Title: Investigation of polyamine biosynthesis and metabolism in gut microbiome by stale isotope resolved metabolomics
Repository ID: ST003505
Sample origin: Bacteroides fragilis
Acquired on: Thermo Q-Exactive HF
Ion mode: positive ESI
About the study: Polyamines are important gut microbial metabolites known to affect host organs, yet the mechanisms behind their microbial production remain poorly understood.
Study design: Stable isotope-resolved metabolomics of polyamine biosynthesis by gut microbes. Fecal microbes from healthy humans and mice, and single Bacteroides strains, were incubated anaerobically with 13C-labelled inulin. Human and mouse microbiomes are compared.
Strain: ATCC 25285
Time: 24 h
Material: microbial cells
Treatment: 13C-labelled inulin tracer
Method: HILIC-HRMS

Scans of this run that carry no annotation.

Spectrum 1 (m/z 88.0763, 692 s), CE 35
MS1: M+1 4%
62.075 [1]
70.066 [5]
70.095 [1]
72.045 [2]
88.076 [100]

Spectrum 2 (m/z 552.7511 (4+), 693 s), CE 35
155.082 [22]
171.077 [32]
186.124 [36]
191.378 [13]
204.513 [27]
268.131 [12]
299.171 [17]
304.873 [37]
318.131 [15]
361.440 [12]
622.948 [17]
628.617 [30]
644.299 [100]
645.304 [28]
646.305 [12]
647.622 [18]
685.308 [30]
685.641 [18]
685.975 [17]
829.413 [20]
855.262 [14]
1378.511 [12]

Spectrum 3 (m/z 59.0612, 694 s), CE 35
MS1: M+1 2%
59.061 [100]

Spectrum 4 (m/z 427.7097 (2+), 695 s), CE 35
70.066 [100]
84.082 [32]
127.087 [10]
129.103 [33]
136.062 [17]
147.113 [13]
155.045 [16]
203.587 [10]
226.155 [11]
244.166 [31]
301.187 [14]
304.877 [10]
311.147 [17]
329.193 [11]
372.225 [27]
386.178 [12]
411.210 [15]
427.710 [88]
483.195 [65]
484.198 [16]
554.233 [11]
611.253 [24]

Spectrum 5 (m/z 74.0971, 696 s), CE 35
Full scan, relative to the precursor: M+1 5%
52.945 [2]
54.908 [2]
56.050 [4]
57.018 [2]
57.025 [2]
57.034 [3]
61.577 [2]
61.579 [2]
61.588 [2]
64.066 [2]
66.708 [2]
69.239 [2]
69.518 [2]
69.556 [2]
72.200 [2]
74.097 [100]

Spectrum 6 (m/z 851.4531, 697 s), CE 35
408.190 [40]
470.188 [84]
500.274 [40]
561.288 [93]
572.814 [44]
596.340 [45]
689.382 [50]
764.406 [49]
799.404 [43]
829.217 [43]
829.445 [40]
830.665 [84]
830.889 [83]
830.993 [40]
831.108 [89]
831.551 [55]
845.172 [91]
845.310 [72]
845.892 [50]
846.340 [64]
849.339 [100]

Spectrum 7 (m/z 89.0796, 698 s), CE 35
70.066 [34]
71.069 [6]
72.045 [82]
72.081 [16]
89.080 [100]

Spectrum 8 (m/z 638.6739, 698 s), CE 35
441.305 [88]
441.347 [75]
501.261 [94]
540.768 [100]
562.880 [75]

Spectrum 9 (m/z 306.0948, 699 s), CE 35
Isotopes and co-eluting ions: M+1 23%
63.888 [40]
70.066 [77]
84.081 [100]
104.006 [34]
126.965 [34]
127.039 [73]
128.071 [38]
129.019 [59]
144.066 [70]
261.056 [36]
283.141 [35]

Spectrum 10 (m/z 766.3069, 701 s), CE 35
415.183 [37]
426.199 [30]
442.194 [29]
466.740 [28]
470.189 [49]
523.283 [60]
561.288 [86]
572.815 [100]
573.315 [72]
622.348 [40]
672.873 [47]
673.376 [29]
689.384 [37]
737.401 [30]
739.647 [30]
741.399 [27]
744.392 [27]
746.197 [25]
746.700 [26]
747.901 [61]
748.096 [26]
748.301 [70]

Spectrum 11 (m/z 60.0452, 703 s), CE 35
59.061 [100]
60.045 [12]
60.057 [7]
60.065 [4]
60.082 [2]

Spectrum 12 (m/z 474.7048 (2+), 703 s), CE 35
66.437 [13]
70.066 [43]
74.061 [24]
84.045 [39]
84.081 [17]
102.055 [42]
110.072 [18]
112.088 [13]
127.087 [17]
129.103 [27]
141.066 [47]
158.093 [14]
159.077 [80]
175.119 [100]
187.072 [38]
204.515 [23]
221.210 [12]
288.119 [12]
304.873 [30]
347.168 [27]
458.202 [13]
661.288 [30]
